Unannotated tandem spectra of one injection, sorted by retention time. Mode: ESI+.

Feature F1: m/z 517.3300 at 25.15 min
460.2565 -- 1000,
461.2011 -- 636,
459.3099 -- 144,
404.1822 -- 68,
405.1901 -- 39,
461.8707 -- 32,
403.1884 -- 20

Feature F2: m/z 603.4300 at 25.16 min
346.2354 -- 1000,
345.2270 -- 599,
265.1927 -- 488,
585.4087 -- 352,
319.2183 -- 296,
547.3503 -- 278,
528.4816 -- 251,
263.1856 -- 235,
347.3075 -- 232,
239.1606 -- 229,
163.0549 -- 215,
341.3202 -- 213,
290.1868 -- 193,
529.4821 -- 175

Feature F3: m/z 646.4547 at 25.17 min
629.5031 -- 1000,
132.0724 -- 967,
628.4872 -- 873,
590.3262 -- 470,
503.3589 -- 386,
611.3777 -- 333,
437.3769 -- 248,
637.6365 -- 218,
586.3564 -- 167,
420.2654 -- 157,
505.4680 -- 123,
627.5381 -- 120,
184.0617 -- 94,
341.2997 -- 89

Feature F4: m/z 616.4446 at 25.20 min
598.4342 -- 1000,
599.3918 -- 656,
607.5383 -- 604,
581.3990 -- 347,
515.4333 -- 322,
298.2630 -- 282,
597.8063 -- 256,
560.4109 -- 240,
328.3495 -- 189,
580.4923 -- 186,
341.2763 -- 175,
327.3386 -- 148,
573.4181 -- 143,
529.1987 -- 141

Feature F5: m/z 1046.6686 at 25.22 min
1028.6135 -- 1000,
1011.6523 -- 257,
1029.4702 -- 249,
986.7081 -- 214,
1010.5653 -- 202,
955.7026 -- 176,
997.8890 -- 156,
973.5887 -- 152,
1019.4892 -- 150,
1002.7694 -- 148,
805.2101 -- 140,
729.4048 -- 126,
697.5941 -- 124,
740.6176 -- 115

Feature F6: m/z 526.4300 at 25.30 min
526.4344 -- 1000,
507.4211 -- 626,
271.2808 -- 349,
270.2775 -- 282,
195.1368 -- 157,
508.4239 -- 137,
196.1401 -- 109,
282.1765 -- 49,
281.1729 -- 45,
343.2288 -- 39,
272.2841 -- 34,
342.2255 -- 27

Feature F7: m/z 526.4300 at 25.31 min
507.4808 -- 1000,
508.4690 -- 235,
271.2787 -- 202,
270.2687 -- 170,
282.1730 -- 30,
281.1726 -- 28

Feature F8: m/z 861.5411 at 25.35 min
844.6398 -- 1000,
601.5350 -- 557,
843.5767 -- 475,
801.6827 -- 238,
676.6564 -- 117,
825.5981 -- 93,
800.6307 -- 42,
805.5862 -- 39,
845.5439 -- 33,
774.5929 -- 30,
743.6133 -- 30,
831.4703 -- 28,
703.4865 -- 28,
592.3994 -- 27

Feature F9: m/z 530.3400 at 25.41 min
474.2911 -- 1000,
513.3304 -- 849,
473.2935 -- 688,
512.4112 -- 203,
389.2645 -- 135,
475.2778 -- 99,
511.4629 -- 71,
270.2468 -- 56,
418.2195 -- 53,
417.2236 -- 48,
271.2435 -- 34,
456.3350 -- 28,
495.3996 -- 25,
457.2775 -- 24

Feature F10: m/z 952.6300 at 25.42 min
823.4977 -- 1000,
767.4236 -- 667,
822.6110 -- 355,
766.4349 -- 312,
805.4892 -- 297,
711.3451 -- 168,
879.5922 -- 154,
917.5272 -- 143,
749.5045 -- 112,
861.5677 -- 102,
710.3366 -- 95,
804.5375 -- 77,
748.5180 -- 66,
821.9011 -- 45

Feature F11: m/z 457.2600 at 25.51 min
401.2217 -- 1000,
357.2396 -- 484,
383.1823 -- 389,
301.1777 -- 317,
345.1586 -- 165,
439.2450 -- 130,
273.1467 -- 118,
101.0227 -- 61,
341.1723 -- 59,
245.1154 -- 47,
327.1211 -- 44,
270.2774 -- 37,
355.1920 -- 35,
298.3091 -- 35

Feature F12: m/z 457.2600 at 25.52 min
401.1986 -- 1000,
357.2503 -- 401,
439.2671 -- 308,
301.1614 -- 107,
401.8137 -- 40,
345.1111 -- 39,
397.3168 -- 36,
383.1795 -- 34,
373.2104 -- 29,
421.2693 -- 25,
355.2124 -- 24,
371.2249 -- 18,
429.2714 -- 11

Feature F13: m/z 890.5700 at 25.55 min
872.6138 -- 1000,
834.6114 -- 271,
631.5072 -- 219,
609.5984 -- 190,
705.5392 -- 176,
873.7396 -- 138,
505.2671 -- 136,
286.8835 -- 133,
506.3181 -- 124,
630.6419 -- 99,
861.6383 -- 99,
817.5080 -- 96,
761.5020 -- 95,
854.6814 -- 93

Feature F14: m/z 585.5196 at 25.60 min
269.1673 -- 1000,
297.1055 -- 968,
298.1151 -- 948,
203.1135 -- 294,
281.1962 -- 253,
287.2077 -- 228,
299.2212 -- 207,
271.1852 -- 176,
567.4526 -- 157,
529.3006 -- 156,
353.2732 -- 119,
241.0825 -- 112,
225.1481 -- 103,
171.0583 -- 100

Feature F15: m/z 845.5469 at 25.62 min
184.0719 -- 1000,
283.0174 -- 224,
269.2247 -- 215,
261.0352 -- 146,
287.2344 -- 138,
585.5217 -- 100,
185.0742 -- 99,
120.9652 -- 73,
505.2313 -- 70,
339.2889 -- 68,
318.6658 -- 63,
318.1392 -- 62,
194.0845 -- 60,
282.8156 -- 58

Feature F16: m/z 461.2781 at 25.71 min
405.1994 -- 1000,
387.1974 -- 236,
443.2424 -- 203,
331.1248 -- 27,
425.2898 -- 20

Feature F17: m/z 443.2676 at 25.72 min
443.2672 -- 1000,
387.2054 -- 815,
331.1436 -- 216,
298.3083 -- 58,
275.0815 -- 23,
386.1946 -- 16,
299.3121 -- 12,
397.3073 -- 10,
270.2772 -- 9,
171.1004 -- 8

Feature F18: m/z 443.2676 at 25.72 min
387.2180 -- 1000,
425.3099 -- 43,
386.2510 -- 33,
298.2898 -- 31,
331.1314 -- 21,
388.3321 -- 12,
424.3255 -- 12,
316.2737 -- 10,
397.3000 -- 10

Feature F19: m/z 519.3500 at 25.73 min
388.2086 -- 1000,
389.2119 -- 688,
444.2709 -- 515,
445.2743 -- 513,
463.2853 -- 427,
462.2812 -- 401,
406.2191 -- 334,
387.2053 -- 290,
407.2222 -- 268,
519.3505 -- 227,
332.1467 -- 217,
331.1433 -- 103,
333.1494 -- 99,
443.2676 -- 88

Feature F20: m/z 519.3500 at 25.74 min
462.3171 -- 1000,
463.2412 -- 316,
461.4135 -- 155,
444.3152 -- 130,
500.3665 -- 74,
406.2670 -- 44,
445.3228 -- 42,
501.3536 -- 28,
388.2472 -- 27,
443.3282 -- 20,
463.9566 -- 15,
405.2651 -- 14,
407.2562 -- 12

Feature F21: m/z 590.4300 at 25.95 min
573.3918 -- 1000,
313.2541 -- 228,
572.5350 -- 210,
314.2502 -- 191,
303.2580 -- 156,
449.3290 -- 92,
534.2916 -- 88,
476.3021 -- 85,
530.4083 -- 64,
327.3348 -- 62,
555.4624 -- 52,
328.2523 -- 48,
420.2725 -- 41,
265.1574 -- 40

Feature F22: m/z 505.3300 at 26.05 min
469.2569 -- 1000,
393.2066 -- 374,
349.1807 -- 347,
348.1779 -- 307,
392.2031 -- 223,
449.2695 -- 168,
443.2951 -- 117,
405.2428 -- 102,
292.1169 -- 97,
433.2799 -- 91,
347.1744 -- 83,
293.1185 -- 72,
387.2333 -- 50,
337.1467 -- 45

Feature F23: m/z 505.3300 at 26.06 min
449.2167 -- 1000,
448.2585 -- 426,
469.2270 -- 137,
393.1784 -- 63,
447.2823 -- 42,
449.8217 -- 40,
392.1721 -- 39,
461.2853 -- 27,
405.2111 -- 19,
487.3430 -- 14,
404.2249 -- 10

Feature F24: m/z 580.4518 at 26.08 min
270.2284 -- 1000,
580.4530 -- 970,
562.4578 -- 256,
337.1421 -- 75,
271.2192 -- 23,
265.1430 -- 18,
524.4786 -- 16,
563.4425 -- 14,
237.0659 -- 14,
266.1955 -- 14,
281.1098 -- 13,
371.0086 -- 11

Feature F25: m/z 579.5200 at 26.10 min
270.2226 -- 1000,
562.4630 -- 326,
337.1599 -- 64,
266.2015 -- 58,
270.8473 -- 45,
265.1872 -- 37,
240.1649 -- 27,
239.1697 -- 25,
267.1935 -- 24,
523.3608 -- 22,
561.4454 -- 20,
281.0818 -- 20,
237.1056 -- 18,
524.3566 -- 15

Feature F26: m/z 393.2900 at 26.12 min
281.1381 -- 1000,
337.2138 -- 856,
280.1278 -- 599,
148.9594 -- 538,
149.9737 -- 506,
375.2951 -- 434,
150.9800 -- 376,
349.1680 -- 344,
113.0850 -- 324,
263.1039 -- 254,
114.1011 -- 206,
262.1418 -- 195,
279.0833 -- 149,
167.9894 -- 144

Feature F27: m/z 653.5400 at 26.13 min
342.2701 -- 1000,
341.2840 -- 827,
343.2858 -- 206,
368.2392 -- 205,
367.2543 -- 158,
185.0651 -- 136,
267.1974 -- 132,
201.0894 -- 129,
171.0504 -- 128,
199.0750 -- 123,
169.0383 -- 123,
183.0597 -- 121,
211.0749 -- 114,
173.0750 -- 114

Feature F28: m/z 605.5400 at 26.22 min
605.5438 -- 1000,
265.2219 -- 487,
266.2292 -- 393,
267.2548 -- 128,
322.2638 -- 107,
321.2632 -- 104,
247.2028 -- 102,
530.5242 -- 88,
531.5339 -- 84,
248.2332 -- 74,
587.4565 -- 60,
135.0578 -- 48,
549.4409 -- 46,
323.2590 -- 43

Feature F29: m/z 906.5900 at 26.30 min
888.5849 -- 1000,
889.6130 -- 679,
646.5816 -- 497,
721.5618 -- 204,
874.6346 -- 184,
877.6885 -- 175,
624.5895 -- 161,
283.1581 -- 155,
833.4396 -- 147,
870.5265 -- 142,
846.6976 -- 133,
871.5654 -- 128,
777.5986 -- 112,
650.4080 -- 102

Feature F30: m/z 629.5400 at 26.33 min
342.2951 -- 1000,
341.3053 -- 600,
343.2794 -- 511,
270.1965 -- 65,
269.1968 -- 49,
203.1440 -- 34,
271.2049 -- 28,
204.1389 -- 28,
344.2463 -- 25,
612.4413 -- 22,
396.3292 -- 19,
345.2526 -- 16,
397.3482 -- 13,
287.2448 -- 12

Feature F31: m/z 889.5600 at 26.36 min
629.5491 -- 1000,
628.5344 -- 295,
627.5434 -- 189,
871.5796 -- 99,
343.2229 -- 33,
341.3032 -- 32,
342.3218 -- 31,
860.6213 -- 27,
872.4608 -- 26,
344.2981 -- 23,
270.2527 -- 19,
269.2398 -- 11,
854.6190 -- 11,
505.2874 -- 11

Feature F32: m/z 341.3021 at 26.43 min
285.1943 -- 1000,
284.1469 -- 465,
267.2320 -- 375,
97.1057 -- 204,
95.0794 -- 188,
109.0777 -- 150,
81.0968 -- 142,
123.0759 -- 138,
111.0985 -- 115,
83.1102 -- 100,
177.0970 -- 96,
137.0785 -- 93,
249.2339 -- 90,
265.2242 -- 71

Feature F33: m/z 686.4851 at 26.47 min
228.1372 -- 1000,
669.4993 -- 682,
459.2797 -- 263,
403.2085 -- 153,
175.0713 -- 87,
193.1058 -- 69,
427.2248 -- 66,
613.4045 -- 52,
668.4308 -- 49,
347.1431 -- 44,
211.0979 -- 40,
630.4072 -- 32,
656.5253 -- 20,
552.4887 -- 14

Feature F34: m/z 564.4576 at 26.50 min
270.2576 -- 1000,
546.4704 -- 439,
321.1816 -- 199,
547.4225 -- 37,
271.2735 -- 35,
288.2831 -- 17,
382.2281 -- 16

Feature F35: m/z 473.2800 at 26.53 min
417.2153 -- 1000,
361.1537 -- 763,
427.3145 -- 250,
305.0913 -- 180,
373.2677 -- 97,
211.0503 -- 76,
327.2268 -- 70,
435.2783 -- 60,
473.2817 -- 33,
185.1522 -- 22,
397.3040 -- 22,
298.3080 -- 19,
443.3459 -- 16,
399.2072 -- 13

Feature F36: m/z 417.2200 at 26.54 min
361.1540 -- 1000,
417.2151 -- 671,
305.0916 -- 449,
211.0503 -- 175,
119.0848 -- 86,
297.2771 -- 58,
120.0883 -- 40,
181.0334 -- 29,
298.2809 -- 22,
199.0443 -- 21,
105.0329 -- 17,
360.3433 -- 16,
129.0899 -- 14,
305.1719 -- 13

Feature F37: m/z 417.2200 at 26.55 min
361.1350 -- 1000,
297.2368 -- 112,
399.2737 -- 81,
305.0538 -- 46,
361.7352 -- 42,
119.0396 -- 33,
298.2687 -- 30,
210.9947 -- 28,
311.2750 -- 27,
164.9943 -- 24,
120.0258 -- 22,
398.2420 -- 13,
247.1329 -- 12,
129.0737 -- 11

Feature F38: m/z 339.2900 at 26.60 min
283.1360 -- 1000,
265.2057 -- 647,
247.2119 -- 330,
321.2448 -- 316,
323.1756 -- 179,
135.0567 -- 136,
282.1352 -- 129,
324.1738 -- 129,
121.0349 -- 125,
95.0785 -- 114,
303.2617 -- 105,
81.0930 -- 101,
149.0964 -- 87,
97.1001 -- 84

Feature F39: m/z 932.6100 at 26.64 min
932.6108 -- 1000,
914.6965 -- 848,
286.9206 -- 658,
903.6138 -- 334,
803.5585 -- 288,
747.4237 -- 273,
915.6973 -- 232,
785.5403 -- 208,
672.7276 -- 193,
627.5265 -- 171,
859.6508 -- 170,
897.6091 -- 169,
691.2730 -- 157,
876.6177 -- 146

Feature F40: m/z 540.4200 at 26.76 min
522.4220 -- 1000,
484.3432 -- 837,
270.2424 -- 774,
521.4833 -- 346,
523.3900 -- 310,
271.2373 -- 197,
288.2466 -- 153,
344.2607 -- 143,
358.1968 -- 120,
281.1876 -- 109,
466.3455 -- 100,
345.2552 -- 67,
316.2461 -- 63,
414.3356 -- 47

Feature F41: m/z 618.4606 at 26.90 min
600.4332 -- 1000,
601.5062 -- 582,
531.4423 -- 485,
279.3097 -- 172,
583.4265 -- 129,
342.3827 -- 127,
562.4277 -- 113,
265.2955 -- 100,
545.4865 -- 88,
343.3561 -- 79,
335.3218 -- 67,
489.2580 -- 65,
582.3894 -- 63,
520.4227 -- 62

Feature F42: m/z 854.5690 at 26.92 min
655.6119 -- 1000,
836.6471 -- 849,
544.3647 -- 822,
184.1045 -- 343,
837.5612 -- 277,
259.1682 -- 228,
818.6171 -- 160,
796.6600 -- 141,
669.5038 -- 122,
794.5650 -- 120,
835.8694 -- 112,
756.5283 -- 105,
819.6752 -- 95,
526.3206 -- 84

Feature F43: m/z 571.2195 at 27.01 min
554.2471 -- 1000,
553.5776 -- 510,
515.2958 -- 372,
197.1455 -- 187,
339.9488 -- 129,
562.9724 -- 115,
552.5176 -- 83,
514.3711 -- 75,
459.1174 -- 60,
311.2324 -- 56,
554.9615 -- 51,
497.4076 -- 36,
535.4579 -- 34,
283.1638 -- 33

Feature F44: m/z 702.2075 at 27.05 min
684.4802 -- 1000,
685.4916 -- 851,
364.2292 -- 708,
184.0540 -- 470,
667.2100 -- 417,
445.1435 -- 292,
429.0294 -- 234,
646.5098 -- 218,
683.4952 -- 211,
270.2782 -- 174,
666.4647 -- 136,
340.0688 -- 122,
286.3278 -- 116,
223.0358 -- 114

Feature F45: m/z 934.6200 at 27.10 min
674.5330 -- 1000,
916.6470 -- 268,
673.5962 -- 145,
283.0088 -- 124,
676.6761 -- 84,
652.6769 -- 70,
287.1239 -- 55,
905.6818 -- 43,
878.3004 -- 41,
692.3608 -- 38,
917.7407 -- 38,
654.5632 -- 34,
804.5225 -- 32,
888.5188 -- 29

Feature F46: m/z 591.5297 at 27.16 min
591.5354 -- 1000,
265.2187 -- 213,
574.4255 -- 130,
253.2124 -- 89,
535.3333 -- 88,
573.4313 -- 84,
251.1717 -- 61,
321.2577 -- 50,
517.4974 -- 48,
279.2255 -- 44,
247.1805 -- 41,
267.2259 -- 34,
341.2890 -- 26,
555.3849 -- 23

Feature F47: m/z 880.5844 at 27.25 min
862.5664 -- 1000,
793.5446 -- 460,
570.4173 -- 437,
621.5732 -- 259,
863.7194 -- 203,
184.0532 -- 195,
844.8254 -- 173,
782.5637 -- 141,
605.7904 -- 137,
579.5981 -- 114,
681.7954 -- 112,
826.6967 -- 100,
845.5507 -- 87,
651.5648 -- 80

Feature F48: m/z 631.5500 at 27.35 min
631.5510 -- 1000,
346.2511 -- 897,
345.2481 -- 584,
347.2583 -- 238,
290.2047 -- 204,
556.5334 -- 174,
289.2234 -- 173,
342.2861 -- 170,
341.2796 -- 166,
267.2094 -- 166,
268.1961 -- 158,
272.2056 -- 153,
163.0825 -- 131,
271.1903 -- 130

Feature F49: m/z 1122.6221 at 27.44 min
857.4346 -- 1000,
573.3540 -- 178,
1105.6038 -- 167,
289.0960 -- 112,
989.5424 -- 111,
1007.5589 -- 74,
759.4514 -- 70,
909.5036 -- 70,
741.3904 -- 58,
873.4973 -- 47,
1104.8395 -- 31,
817.4127 -- 28,
609.4075 -- 26,
493.3257 -- 26

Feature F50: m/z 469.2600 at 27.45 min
433.2954 -- 1000,
399.1791 -- 493,
413.2516 -- 65,
451.3531 -- 47,
434.2462 -- 15,
452.4376 -- 12

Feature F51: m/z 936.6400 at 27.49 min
751.4152 -- 1000,
750.4169 -- 525,
695.3478 -- 289,
807.4656 -- 275,
733.4165 -- 257,
676.5973 -- 228,
901.6357 -- 193,
694.3582 -- 178,
806.5345 -- 128,
789.4785 -- 126,
845.5816 -- 124,
732.4194 -- 112,
749.4125 -- 106,
863.6265 -- 77

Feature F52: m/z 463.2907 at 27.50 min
427.2993 -- 1000,
363.1992 -- 739,
445.3196 -- 162,
433.3173 -- 89,
407.2420 -- 88,
428.0171 -- 53,
196.9751 -- 22,
446.2247 -- 17,
435.3846 -- 13,
425.3048 -- 12,
364.0488 -- 12

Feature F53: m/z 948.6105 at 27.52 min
819.4567 -- 1000,
875.5101 -- 271,
913.5759 -- 240,
801.4527 -- 185,
763.4058 -- 152,
931.7125 -- 142,
930.6481 -- 138,
527.3878 -- 123,
857.6234 -- 115,
545.3391 -- 90,
629.6614 -- 64,
583.4184 -- 44,
731.4860 -- 44,
653.6472 -- 42

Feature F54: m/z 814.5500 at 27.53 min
629.5838 -- 1000,
628.6191 -- 156,
627.5917 -- 104,
796.6163 -- 93,
603.5710 -- 47,
630.3113 -- 41,
594.4385 -- 32,
184.0327 -- 29,
778.6005 -- 15,
478.3635 -- 11,
716.5823 -- 10,
780.6536 -- 10

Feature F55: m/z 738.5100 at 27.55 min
184.0152 -- 1000,
185.0131 -- 300,
186.0053 -- 126,
720.5925 -- 68,
597.5302 -- 56,
721.5444 -- 54,
378.3096 -- 30,
682.5094 -- 27,
608.4250 -- 25,
603.6810 -- 22,
498.3419 -- 16,
265.3229 -- 13,
475.3685 -- 13,
640.5356 -- 13

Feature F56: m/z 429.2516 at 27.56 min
373.1845 -- 1000,
341.0064 -- 167,
411.3022 -- 134,
374.1347 -- 46,
318.9061 -- 42,
317.1224 -- 36,
328.1982 -- 26,
410.4074 -- 26,
327.2312 -- 22,
309.2527 -- 22,
279.1798 -- 20,
412.3890 -- 18,
298.2702 -- 16,
345.1949 -- 15

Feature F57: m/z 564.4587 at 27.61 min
564.4578 -- 1000,
270.2469 -- 356,
546.4643 -- 206,
321.1812 -- 92,
458.1891 -- 40,
398.1479 -- 18,
547.4426 -- 17,
508.3730 -- 17,
249.0814 -- 13,
382.2343 -- 12,
250.1583 -- 11,
231.0800 -- 10,
457.2256 -- 10,
380.1325 -- 9

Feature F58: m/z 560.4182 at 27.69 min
542.4277 -- 1000,
504.4413 -- 857,
543.3669 -- 615,
500.3378 -- 337,
251.1467 -- 161,
524.4325 -- 156,
514.4483 -- 114,
525.4278 -- 107,
501.3776 -- 104,
522.4301 -- 97,
316.2729 -- 93,
239.1433 -- 92,
473.4407 -- 90,
530.5544 -- 89

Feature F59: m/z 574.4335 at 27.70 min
518.3384 -- 1000,
556.4789 -- 692,
319.1020 -- 669,
574.4344 -- 558,
375.1868 -- 470,
557.3735 -- 352,
455.3183 -- 342,
427.3896 -- 245,
500.4292 -- 243,
514.3487 -- 175,
539.4160 -- 146,
445.2989 -- 142,
399.3187 -- 137,
538.4741 -- 120

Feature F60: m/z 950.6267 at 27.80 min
765.3752 -- 1000,
709.3088 -- 799,
653.2480 -- 214,
747.4265 -- 162,
821.4741 -- 141,
803.5687 -- 78,
691.3316 -- 77,
859.5767 -- 41,
597.3018 -- 38,
877.3737 -- 28,
543.2908 -- 27,
709.9419 -- 27,
527.3996 -- 24,
820.7860 -- 22

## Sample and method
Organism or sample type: Homo sapiens
Instrument: LTQ Orbitrap Velos
Study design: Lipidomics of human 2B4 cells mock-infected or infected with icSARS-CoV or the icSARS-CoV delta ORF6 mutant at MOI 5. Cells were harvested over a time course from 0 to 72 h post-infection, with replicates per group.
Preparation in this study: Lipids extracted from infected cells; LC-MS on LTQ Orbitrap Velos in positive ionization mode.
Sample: treatment: icSARS-CoV infection; material: cells; time: 0 h post-infection; method: lipidomics, positive ionization, LTQ Orbitrap Velos; dose: MOI 5; strain: 2B4
Title: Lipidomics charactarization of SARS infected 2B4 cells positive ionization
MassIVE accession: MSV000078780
